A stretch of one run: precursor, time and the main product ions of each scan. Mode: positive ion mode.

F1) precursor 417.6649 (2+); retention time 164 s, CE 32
[72.081] 15; [84.045] 39; [84.082] 13; [110.071] 17; [124.419] 16; [129.103] 18; [206.043] 17; [310.514] 16; [399.632] 17; [408.648] 18; [417.665] 100; [435.230] 24; [568.271] 22; [812.329] 25

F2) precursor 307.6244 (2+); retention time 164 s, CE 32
[69.070] 9; [84.044] 8; [86.096] 100; [110.071] 45; [112.111] 6; [129.138] 13; [156.077] 7; [164.322] 6; [216.122] 6; [253.095] 8; [271.103] 13; [284.119] 7; [290.207] 6; [501.156] 31

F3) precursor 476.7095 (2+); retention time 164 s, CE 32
[72.081] 82; [84.045] 54; [102.055] 26; [129.103] 42; [243.100] 18; [337.155] 44; [340.149] 21; [355.161] 100; [383.161] 19; [451.183] 27; [467.702] 30; [468.207] 31; [481.199] 20; [498.223] 29

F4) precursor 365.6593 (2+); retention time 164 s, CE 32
[70.029] 11; [70.065] 26; [84.081] 56; [112.112] 60; [116.070] 22; [127.122] 21; [129.139] 100; [138.055] 16; [159.077] 9; [227.223] 30; [239.221] 21; [291.194] 9; [329.255] 33; [347.265] 19

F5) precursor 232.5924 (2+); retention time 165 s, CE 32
[70.029] 60; [72.045] 40; [74.060] 59; [84.081] 41; [86.097] 57; [106.050] 58; [110.072] 42; [129.102] 100; [130.106] 39; [156.077] 73; [173.080] 35; [183.912] 74; [217.954] 33; [218.944] 31

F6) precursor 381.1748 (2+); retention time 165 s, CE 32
[70.065] 55; [84.080] 31; [110.071] 56; [112.111] 19; [129.102] 19; [234.086] 34; [262.079] 84; [263.943] 21; [280.092] 100; [286.899] 18; [319.136] 47

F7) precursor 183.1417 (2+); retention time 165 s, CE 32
[148.039] 21; [166.050] 100

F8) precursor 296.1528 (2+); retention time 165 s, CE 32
[60.045] 29; [84.044] 56; [84.081] 18; [86.096] 42; [102.055] 12; [106.050] 100; [129.102] 93; [226.119] 18; [244.129] 12; [299.062] 13; [337.148] 11; [355.160] 20; [440.250] 14; [468.245] 29

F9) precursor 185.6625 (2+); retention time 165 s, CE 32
[58.065] 2; [84.080] 2; [85.076] 5; [86.096] 2; [112.112] 28; [113.115] 2; [129.139] 8; [130.123] 2; [149.043] 23; [150.044] 2; [158.118] 19; [166.050] 3; [167.053] 100; [168.055] 12

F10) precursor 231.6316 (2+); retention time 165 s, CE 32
[60.045] 26; [70.029] 55; [74.024] 12; [84.081] 28; [86.096] 40; [88.039] 9; [106.050] 51; [129.102] 100; [183.912] 11; [198.125] 12; [226.119] 18; [244.130] 16; [260.197] 9; [347.229] 29

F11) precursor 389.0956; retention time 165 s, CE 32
[132.042] 24; [162.053] 39; [188.032] 10; [206.042] 100

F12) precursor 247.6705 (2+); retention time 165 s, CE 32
[85.076] 35; [86.096] 16; [99.044] 22; [112.112] 94; [117.055] 35; [120.081] 42; [129.139] 63; [166.087] 100; [200.129] 16; [202.107] 50; [213.208] 16; [230.139] 41; [239.158] 14; [247.669] 16

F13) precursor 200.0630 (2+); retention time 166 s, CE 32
[86.096] 7; [116.055] 10; [129.044] 5; [147.045] 9; [151.556] 9; [155.557] 11; [156.050] 6; [160.560] 5; [164.563] 100; [165.064] 11; [173.568] 42; [174.069] 6; [183.913] 21; [201.920] 9

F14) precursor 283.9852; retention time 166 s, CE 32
[138.055] 1; [152.057] 100; [166.050] 29; [209.986] 5; [221.985] 5; [225.981] 2; [237.980] 1; [265.973] 3; [269.979] 1

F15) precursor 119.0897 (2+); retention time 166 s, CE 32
[56.943] 100; [72.937] 86; [73.085] 16; [74.060] 25; [74.953] 71; [86.953] 13; [88.932] 27; [90.948] 91; [91.055] 18; [100.932] 20; [101.116] 52; [104.963] 26; [119.090] 44; [136.953] 26

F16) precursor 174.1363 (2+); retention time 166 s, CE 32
[84.960] 17; [100.991] 14; [112.113] 7; [116.967] 7; [117.966] 8; [128.108] 7; [131.983] 8; [145.967] 14; [146.996] 9; [159.015] 11; [160.014] 100; [161.012] 19; [165.007] 12; [177.958] 10

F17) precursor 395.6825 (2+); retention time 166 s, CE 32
[72.081] 45; [84.045] 33; [84.081] 23; [102.055] 20; [129.102] 100; [181.061] 23; [227.066] 23; [239.150] 20; [240.134] 32; [262.139] 32; [337.150] 44; [355.161] 32; [373.172] 40; [390.199] 23

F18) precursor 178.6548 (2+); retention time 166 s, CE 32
[72.937] 25; [84.960] 100; [90.948] 40; [104.963] 42; [105.935] 26; [112.112] 44; [118.943] 61; [132.958] 33; [133.017] 36; [136.954] 26; [144.102] 25; [159.946] 23; [161.012] 90; [170.141] 37

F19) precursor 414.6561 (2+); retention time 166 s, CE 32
[84.045] 28; [84.081] 30; [88.040] 16; [226.103] 29; [283.615] 20; [292.619] 17; [339.133] 40; [339.627] 39; [348.138] 54; [348.636] 16; [396.649] 22; [405.651] 100; [406.149] 41; [414.656] 72

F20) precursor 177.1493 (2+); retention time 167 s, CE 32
[72.937] 16; [84.081] 10; [84.960] 13; [90.948] 14; [96.995] 14; [112.112] 100; [114.984] 14; [130.980] 32; [132.995] 30; [135.011] 19; [148.989] 18; [158.118] 41; [158.974] 15; [159.047] 32

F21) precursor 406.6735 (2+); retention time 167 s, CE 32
[72.081] 19; [84.045] 29; [84.081] 14; [101.071] 12; [102.055] 20; [129.103] 38; [227.066] 12; [239.150] 13; [240.135] 11; [337.151] 11; [355.164] 16; [397.668] 60; [398.166] 28; [406.673] 100

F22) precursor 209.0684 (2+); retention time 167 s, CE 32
[144.959] 10; [151.556] 10; [155.558] 12; [162.969] 9; [164.563] 100; [165.064] 14; [173.568] 40; [176.986] 7; [177.042] 8; [190.953] 7; [200.064] 21; [200.555] 13; [227.023] 11; [229.002] 10

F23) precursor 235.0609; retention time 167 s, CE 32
[70.065] 2; [84.080] 2; [109.088] 2; [110.071] 3; [112.113] 1; [134.971] 1; [172.960] 2; [202.967] 2; [204.987] 2; [207.056] 2; [217.052] 3; [220.981] 3; [235.060] 100

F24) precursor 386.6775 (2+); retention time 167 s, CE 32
[72.081] 48; [84.045] 21; [84.081] 27; [129.102] 100; [181.060] 14; [227.067] 15; [239.150] 17; [240.134] 27; [262.139] 24; [337.150] 47; [355.161] 26; [372.187] 19; [373.172] 34; [390.199] 18

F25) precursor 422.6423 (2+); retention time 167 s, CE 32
[84.044] 65; [84.081] 64; [102.055] 36; [110.072] 17; [129.103] 42; [329.600] 21; [347.119] 38; [356.123] 27; [404.145] 18; [404.631] 69; [405.134] 39; [413.636] 100; [414.137] 31; [422.643] 30

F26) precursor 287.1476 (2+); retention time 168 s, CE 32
[70.065] 15; [84.045] 34; [86.097] 25; [102.055] 14; [106.050] 12; [129.102] 15; [175.119] 14; [209.091] 11; [221.631] 18; [222.124] 11; [230.635] 100; [231.136] 21; [248.648] 18; [278.664] 12

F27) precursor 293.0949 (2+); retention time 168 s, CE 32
[84.044] 83; [102.055] 51; [183.060] 52; [205.571] 52; [206.063] 93; [220.061] 21; [228.574] 78; [229.073] 18; [261.579] 50; [262.076] 25; [270.583] 17; [284.090] 100; [284.585] 52; [293.094] 25

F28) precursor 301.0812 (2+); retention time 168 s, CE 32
[84.045] 100; [102.055] 83; [130.050] 27; [249.567] 31; [260.559] 14; [269.566] 54; [270.066] 13; [283.051] 41; [283.565] 12; [285.026] 14; [292.076] 30; [303.056] 15; [409.082] 28; [437.070] 13

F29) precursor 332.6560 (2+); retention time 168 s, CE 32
[70.066] 28; [84.081] 46; [110.072] 25; [127.087] 18; [129.102] 64; [134.045] 18; [176.083] 27; [221.102] 64; [249.098] 64; [266.139] 25; [275.145] 20; [306.121] 36; [332.656] 100; [416.214] 20

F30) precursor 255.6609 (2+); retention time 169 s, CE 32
[72.081] 36; [110.071] 64; [133.590] 11; [147.587] 10; [153.601] 16; [183.125] 7; [183.912] 9; [206.127] 98; [206.629] 18; [255.661] 100; [277.140] 9; [294.168] 7; [373.256] 13; [411.245] 7

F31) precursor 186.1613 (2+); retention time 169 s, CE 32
[58.065] 5; [84.081] 9; [85.076] 18; [86.096] 7; [98.594] 5; [102.055] 6; [112.112] 100; [113.116] 8; [129.139] 24; [130.123] 6; [158.118] 73; [159.120] 7; [168.055] 8; [313.260] 4

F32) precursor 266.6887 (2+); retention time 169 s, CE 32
[69.034] 35; [84.081] 49; [98.096] 54; [112.112] 65; [129.139] 23; [158.082] 31; [158.118] 100; [176.091] 44; [182.165] 31; [197.662] 36; [223.192] 49; [248.678] 28; [257.682] 56; [339.276] 81

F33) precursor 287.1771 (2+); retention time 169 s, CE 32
[70.065] 25; [84.044] 21; [86.097] 11; [102.054] 8; [166.117] 7; [175.120] 10; [190.108] 16; [221.632] 6; [222.659] 7; [230.634] 51; [231.134] 11; [248.650] 8; [278.169] 7; [287.177] 100

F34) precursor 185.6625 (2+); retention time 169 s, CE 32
[58.066] 6; [84.081] 9; [85.076] 20; [86.097] 6; [98.595] 6; [102.055] 6; [112.112] 100; [129.139] 28; [130.123] 5; [149.042] 8; [158.118] 80; [159.121] 8; [167.053] 43; [313.262] 6

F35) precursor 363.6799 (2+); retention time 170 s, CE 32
[84.044] 100; [101.071] 23; [110.071] 92; [129.066] 15; [130.050] 76; [147.077] 79; [178.133] 15; [223.155] 50; [241.082] 30; [251.150] 56; [346.157] 16; [365.193] 15; [434.215] 15; [452.234] 17

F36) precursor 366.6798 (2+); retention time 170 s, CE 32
[70.065] 18; [72.081] 28; [84.045] 22; [84.081] 32; [102.055] 31; [124.039] 22; [129.102] 42; [138.056] 32; [141.066] 67; [159.077] 100; [187.072] 54; [258.144] 28; [307.165] 47; [546.285] 43

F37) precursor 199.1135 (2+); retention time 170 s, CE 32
[74.097] 35; [84.960] 8; [100.076] 15; [144.997] 35; [156.041] 9; [159.014] 10; [166.959] 9; [168.975] 28; [170.915] 14; [183.912] 19; [184.969] 100; [188.923] 17; [189.008] 13; [221.105] 9

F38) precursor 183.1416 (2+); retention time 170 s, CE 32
[112.051] 2; [136.076] 1; [137.079] 2; [138.055] 1; [140.045] 5; [148.039] 21; [150.966] 1; [165.038] 1; [166.026] 4; [166.050] 100; [168.027] 2

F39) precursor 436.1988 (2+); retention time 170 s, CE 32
[72.081] 7; [110.071] 85; [187.109] 14; [312.169] 6; [369.680] 33; [370.181] 9; [378.683] 17; [379.187] 6; [383.679] 15; [392.683] 8; [427.194] 17; [427.693] 6; [436.199] 100; [629.295] 9

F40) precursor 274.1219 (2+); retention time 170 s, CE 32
[72.081] 42; [84.044] 100; [84.081] 30; [110.072] 34; [121.029] 57; [129.103] 31; [130.050] 57; [147.078] 15; [167.034] 54; [178.086] 24; [179.036] 21; [196.062] 17; [197.045] 37; [355.164] 20

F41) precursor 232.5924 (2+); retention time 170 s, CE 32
[86.096] 16; [156.078] 13; [183.912] 100; [186.969] 24; [187.109] 15; [199.943] 36; [201.923] 37; [203.937] 18; [213.923] 19; [213.960] 22; [214.965] 12; [217.953] 55; [218.945] 32; [219.022] 14

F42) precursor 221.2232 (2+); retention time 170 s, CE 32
[58.065] 11; [84.081] 37; [84.960] 15; [85.076] 24; [90.977] 13; [112.112] 100; [129.139] 57; [161.016] 8; [161.960] 9; [190.968] 17; [207.024] 31; [213.207] 9; [296.285] 9; [313.310] 29

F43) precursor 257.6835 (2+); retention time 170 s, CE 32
[84.081] 17; [86.096] 11; [97.028] 12; [98.096] 14; [108.045] 36; [112.112] 18; [125.071] 56; [149.023] 12; [158.118] 39; [176.092] 13; [212.128] 12; [240.087] 100; [241.089] 11; [339.278] 19

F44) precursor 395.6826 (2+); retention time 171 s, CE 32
[72.081] 59; [84.045] 47; [84.081] 28; [129.102] 100; [134.045] 20; [239.150] 22; [240.134] 37; [262.139] 38; [331.163] 20; [337.149] 26; [355.160] 43; [372.188] 21; [373.171] 48; [390.200] 23

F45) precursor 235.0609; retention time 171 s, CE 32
[70.065] 5; [72.934] 3; [112.112] 4; [130.980] 4; [132.959] 4; [140.908] 3; [179.104] 4; [186.972] 3; [204.983] 5; [216.981] 7; [217.046] 3; [217.089] 3; [220.979] 8; [235.060] 100

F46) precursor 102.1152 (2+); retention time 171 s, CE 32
[56.050] 6; [57.058] 5; [58.065] 10; [60.045] 15; [60.081] 8; [71.073] 20; [71.952] 10; [72.081] 11; [74.060] 6; [84.960] 100; [85.028] 19; [85.089] 12; [87.068] 11; [112.112] 7

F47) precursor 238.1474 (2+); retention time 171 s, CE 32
[56.050] 12; [74.060] 48; [84.045] 27; [84.081] 35; [86.097] 100; [129.102] 60; [132.102] 11; [206.630] 12; [212.139] 11; [220.096] 9; [224.063] 16; [230.150] 23; [344.192] 18; [374.238] 16

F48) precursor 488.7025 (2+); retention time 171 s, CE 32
[70.065] 100; [105.066] 37; [133.061] 9; [157.097] 18; [163.072] 21; [181.061] 12; [185.094] 22; [216.098] 48; [244.092] 14; [260.124] 61; [331.123] 10; [347.156] 21; [480.189] 9; [717.275] 10

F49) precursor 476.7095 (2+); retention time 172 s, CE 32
[72.081] 79; [84.045] 51; [84.081] 32; [102.055] 18; [129.102] 100; [130.107] 17; [210.114] 24; [227.066] 30; [337.154] 46; [355.162] 61; [383.160] 25; [406.178] 24; [462.187] 17; [720.993] 16

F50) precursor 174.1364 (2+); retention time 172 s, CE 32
[84.960] 16; [100.991] 12; [112.113] 7; [117.966] 7; [128.107] 8; [131.982] 6; [145.967] 13; [146.995] 8; [157.999] 7; [159.014] 12; [160.014] 100; [161.010] 21; [165.007] 14; [177.957] 12

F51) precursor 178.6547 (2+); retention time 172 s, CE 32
[72.938] 25; [84.960] 100; [90.948] 35; [104.964] 36; [105.935] 27; [112.112] 22; [118.943] 55; [132.957] 28; [133.017] 35; [136.953] 26; [150.091] 35; [150.968] 19; [159.946] 19; [161.013] 92

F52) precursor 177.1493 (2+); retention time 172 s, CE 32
[72.937] 54; [84.960] 48; [90.948] 56; [96.995] 50; [112.112] 95; [114.984] 51; [118.942] 32; [130.980] 100; [132.995] 94; [135.011] 75; [148.990] 55; [158.118] 40; [158.974] 44; [159.047] 95

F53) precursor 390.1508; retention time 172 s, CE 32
[112.050] 100; [129.102] 90; [129.138] 75; [372.194] 80

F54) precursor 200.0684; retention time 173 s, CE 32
[156.079] 100; [183.912] 4; [200.068] 37

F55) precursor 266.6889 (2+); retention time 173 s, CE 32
[84.081] 50; [98.097] 56; [112.112] 53; [150.009] 59; [158.081] 36; [158.117] 100; [176.092] 65; [182.166] 28; [197.662] 46; [223.193] 25; [248.677] 33; [248.986] 24; [257.683] 63; [339.275] 100

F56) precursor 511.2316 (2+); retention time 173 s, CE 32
[112.087] 5; [125.071] 6; [143.082] 5; [173.092] 8; [175.120] 14; [183.077] 5; [201.088] 3; [331.222] 4; [432.714] 5; [474.230] 33; [474.735] 10; [480.230] 5; [489.236] 100; [489.737] 40

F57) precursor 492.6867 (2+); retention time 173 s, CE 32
[82.486] 10; [84.045] 42; [84.081] 10; [108.965] 8; [110.072] 28; [129.103] 12; [156.078] 33; [241.082] 11; [257.624] 9; [302.775] 9; [312.176] 8; [483.688] 12; [492.689] 100; [744.295] 9

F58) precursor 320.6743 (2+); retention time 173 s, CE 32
[84.045] 11; [84.081] 41; [86.097] 65; [110.071] 100; [119.694] 11; [129.102] 38; [155.093] 19; [206.101] 13; [264.129] 16; [266.122] 16; [303.140] 16; [312.161] 21; [320.676] 64; [381.155] 14

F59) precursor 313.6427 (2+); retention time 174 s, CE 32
[70.029] 11; [84.081] 20; [91.055] 17; [129.102] 100; [136.076] 79; [149.024] 9; [186.124] 13; [233.091] 9; [243.144] 9; [251.103] 75; [281.048] 13; [299.062] 56; [300.062] 12; [348.187] 43

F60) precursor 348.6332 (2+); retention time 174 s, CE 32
[84.044] 52; [84.081] 43; [86.096] 18; [88.039] 15; [110.072] 47; [129.102] 100; [129.138] 11; [181.062] 24; [199.072] 13; [213.097] 19; [221.103] 11; [227.068] 14; [435.160] 12; [453.167] 16

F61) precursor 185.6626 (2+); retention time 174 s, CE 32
[58.066] 6; [84.081] 9; [85.076] 20; [86.096] 6; [102.055] 6; [112.112] 100; [113.116] 7; [126.055] 8; [129.139] 26; [149.043] 7; [158.118] 78; [159.120] 5; [167.054] 30; [313.259] 6

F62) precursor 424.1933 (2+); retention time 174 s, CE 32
[72.081] 34; [84.045] 27; [84.081] 18; [102.055] 36; [124.039] 23; [129.102] 56; [141.066] 76; [159.077] 100; [187.072] 62; [239.150] 17; [240.134] 21; [262.140] 29; [373.172] 15; [661.315] 38

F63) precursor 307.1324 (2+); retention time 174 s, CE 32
[86.097] 27; [88.039] 17; [110.071] 39; [141.103] 10; [156.077] 62; [156.103] 14; [183.114] 6; [201.124] 100; [202.126] 7; [254.613] 8; [271.104] 9; [289.614] 8; [368.120] 8; [385.147] 30

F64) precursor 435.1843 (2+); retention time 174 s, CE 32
[84.081] 11; [102.055] 16; [124.039] 11; [129.102] 17; [141.066] 32; [159.076] 39; [187.071] 17; [217.064] 13; [324.081] 19; [342.153] 11; [435.184] 100; [546.295] 9; [568.271] 8; [683.303] 18

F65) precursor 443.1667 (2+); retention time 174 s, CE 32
[84.081] 10; [102.055] 8; [141.066] 14; [159.077] 14; [187.072] 12; [226.103] 18; [283.616] 22; [284.109] 12; [292.623] 14; [350.135] 38; [376.646] 13; [385.656] 13; [434.165] 8; [443.167] 100

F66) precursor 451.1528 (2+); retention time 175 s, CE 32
[72.081] 39; [84.044] 42; [84.081] 63; [102.055] 34; [112.112] 32; [129.103] 38; [129.138] 43; [141.066] 55; [159.077] 71; [187.072] 51; [358.120] 29; [433.317] 29; [442.148] 40; [451.153] 100

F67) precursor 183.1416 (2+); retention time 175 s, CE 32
[69.033] 2; [104.964] 1; [105.033] 1; [105.934] 2; [106.935] 1; [112.112] 2; [129.138] 1; [132.959] 2; [136.075] 1; [137.079] 4; [138.055] 1; [148.040] 18; [150.966] 3; [166.050] 100

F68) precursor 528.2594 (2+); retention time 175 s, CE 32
[84.044] 34; [101.071] 28; [110.072] 43; [130.050] 15; [147.076] 19; [195.085] 19; [234.109] 16; [241.082] 16; [369.140] 16; [419.226] 19; [519.254] 49; [519.752] 20; [528.260] 100; [556.282] 23

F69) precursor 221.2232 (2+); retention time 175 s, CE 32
[58.066] 14; [84.081] 37; [84.960] 8; [85.076] 29; [90.977] 10; [104.106] 11; [112.112] 100; [129.139] 49; [161.014] 9; [190.967] 11; [212.711] 9; [213.209] 14; [221.226] 10; [313.308] 24

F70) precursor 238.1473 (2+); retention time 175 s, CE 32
[74.060] 28; [84.044] 81; [84.081] 23; [86.097] 55; [110.071] 15; [129.102] 45; [163.537] 12; [177.534] 14; [199.548] 18; [204.018] 28; [208.070] 14; [223.975] 19; [224.065] 100; [226.119] 12

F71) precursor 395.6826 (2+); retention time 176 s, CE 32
[72.081] 58; [84.044] 52; [84.081] 31; [102.055] 19; [129.102] 100; [140.069] 19; [181.061] 19; [239.150] 20; [240.136] 27; [262.140] 38; [337.147] 36; [355.162] 54; [373.167] 43; [390.198] 22

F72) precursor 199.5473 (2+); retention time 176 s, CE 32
[74.096] 31; [84.044] 100; [100.076] 12; [140.002] 29; [144.998] 25; [156.079] 21; [158.014] 24; [163.536] 23; [168.974] 25; [183.913] 34; [184.969] 68; [186.009] 16; [201.922] 13; [204.018] 42

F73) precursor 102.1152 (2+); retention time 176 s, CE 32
[56.050] 8; [58.065] 11; [60.045] 16; [60.081] 9; [71.073] 22; [71.952] 10; [72.081] 11; [74.060] 7; [84.081] 5; [84.960] 100; [85.028] 19; [85.089] 10; [87.068] 12; [112.112] 8

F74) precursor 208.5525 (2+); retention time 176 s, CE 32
[84.044] 100; [140.002] 24; [144.958] 11; [154.532] 15; [158.012] 16; [163.537] 37; [172.541] 11; [176.546] 11; [185.550] 11; [186.007] 20; [204.018] 50; [222.029] 17; [225.017] 13; [227.022] 11

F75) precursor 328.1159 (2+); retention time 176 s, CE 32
[84.044] 20; [84.081] 25; [242.074] 18; [288.584] 12; [297.098] 20; [297.590] 69; [298.091] 16; [306.102] 29; [308.055] 12; [310.597] 22; [319.111] 32; [319.603] 83; [320.105] 22; [328.116] 100

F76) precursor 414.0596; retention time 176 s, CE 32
[110.071] 8; [155.974] 11; [239.011] 16; [240.990] 100; [259.003] 6; [280.037] 9; [285.015] 12; [301.141] 6; [306.018] 14; [308.034] 25; [324.028] 30; [326.044] 25; [352.022] 55; [370.033] 32

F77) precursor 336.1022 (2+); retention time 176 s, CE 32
[84.045] 70; [84.081] 85; [129.102] 31; [130.086] 26; [240.990] 40; [258.145] 36; [296.079] 32; [305.084] 73; [305.580] 34; [314.089] 100; [314.590] 25; [324.028] 34; [336.104] 42; [352.022] 30

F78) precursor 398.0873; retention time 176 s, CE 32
[110.071] 47; [140.001] 11; [225.019] 45; [238.999] 12; [243.029] 31; [257.008] 20; [290.046] 12; [292.059] 57; [308.056] 41; [310.072] 40; [336.051] 38; [354.060] 100; [372.074] 10; [398.093] 26

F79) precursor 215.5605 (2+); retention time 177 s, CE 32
[84.044] 100; [84.081] 31; [127.123] 12; [140.002] 19; [154.531] 13; [158.011] 13; [163.537] 45; [177.534] 15; [185.550] 15; [186.009] 19; [196.920] 11; [199.548] 16; [204.017] 48; [222.030] 21

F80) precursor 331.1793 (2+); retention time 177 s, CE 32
[84.044] 5; [84.081] 8; [86.097] 59; [129.102] 31; [130.050] 6; [143.118] 100; [171.113] 18; [216.134] 11; [241.082] 7; [258.107] 13; [322.175] 6; [345.176] 9; [491.246] 32; [492.250] 6

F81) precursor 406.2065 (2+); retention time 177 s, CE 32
[70.065] 7; [84.044] 31; [86.097] 12; [102.056] 9; [110.072] 100; [112.088] 9; [156.077] 93; [383.205] 6; [397.198] 50; [397.695] 10; [406.208] 94; [415.198] 12; [628.333] 8; [656.320] 8

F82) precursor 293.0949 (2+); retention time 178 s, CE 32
[84.044] 66; [102.055] 37; [183.061] 32; [205.570] 25; [206.063] 100; [220.060] 29; [228.574] 94; [229.073] 26; [261.579] 26; [262.073] 20; [270.585] 32; [284.090] 60; [284.584] 35; [293.093] 32

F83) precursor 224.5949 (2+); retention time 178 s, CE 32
[84.044] 6; [107.049] 11; [110.071] 14; [136.076] 21; [170.076] 19; [176.082] 14; [193.080] 6; [207.033] 13; [208.033] 17; [209.032] 9; [210.012] 7; [227.041] 100; [228.022] 17; [229.006] 14

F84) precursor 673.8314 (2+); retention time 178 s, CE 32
[129.102] 16; [130.051] 4; [131.082] 16; [147.078] 4; [186.125] 5; [234.109] 7; [242.112] 13; [295.340] 3; [600.799] 4; [658.830] 4; [664.815] 4; [665.311] 4; [673.832] 100; [1105.599] 5

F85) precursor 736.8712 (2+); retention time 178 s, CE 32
[129.103] 33; [155.850] 8; [185.096] 8; [197.602] 9; [663.858] 10; [736.877] 100; [777.752] 9

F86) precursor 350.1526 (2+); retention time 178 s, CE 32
[84.044] 15; [197.592] 11; [203.592] 12; [212.597] 26; [216.601] 9; [318.638] 14; [327.640] 16; [332.634] 9; [335.148] 8; [341.148] 18; [341.642] 39; [342.142] 9; [350.153] 100; [394.178] 8

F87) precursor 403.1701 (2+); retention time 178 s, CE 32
[60.045] 29; [70.065] 34; [84.045] 46; [112.087] 24; [116.071] 32; [141.065] 34; [175.120] 84; [244.096] 28; [304.161] 100; [329.150] 30; [357.658] 73; [372.662] 74; [433.201] 30; [534.252] 53

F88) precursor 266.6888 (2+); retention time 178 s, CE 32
[84.044] 79; [84.081] 54; [86.096] 61; [98.097] 40; [110.071] 65; [112.112] 100; [130.050] 71; [158.118] 96; [176.092] 43; [248.985] 61; [255.108] 77; [257.683] 57; [272.134] 77; [339.275] 64

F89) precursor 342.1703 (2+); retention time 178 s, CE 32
[84.044] 24; [84.081] 28; [86.096] 28; [102.055] 20; [110.070] 15; [129.102] 99; [130.050] 22; [143.118] 71; [195.076] 14; [198.124] 13; [216.134] 40; [342.173] 100; [513.225] 27; [661.345] 25

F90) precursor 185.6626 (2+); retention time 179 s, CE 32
[58.066] 6; [84.044] 6; [84.081] 9; [85.076] 20; [86.096] 7; [112.112] 100; [126.055] 18; [129.139] 28; [130.122] 7; [144.999] 8; [149.043] 7; [158.118] 79; [167.053] 31; [313.260] 6

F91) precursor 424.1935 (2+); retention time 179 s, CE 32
[72.081] 34; [84.045] 29; [84.081] 27; [101.071] 18; [102.055] 37; [124.039] 22; [129.102] 68; [141.066] 73; [159.077] 100; [187.071] 70; [239.150] 22; [240.134] 26; [262.140] 34; [661.317] 25

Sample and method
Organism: Homo sapiens
Instrument: Thermo Q Exactive HF-X Orbitrap
Clinical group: low semen quality
Material: seminal plasma
Birth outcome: Not-live birth
Sample: chromatography: Reversed phase; Acquity UPLC HSS T3 C18 (100 x 2.1mm, 1.8um); seminal quality: LSQ
Project: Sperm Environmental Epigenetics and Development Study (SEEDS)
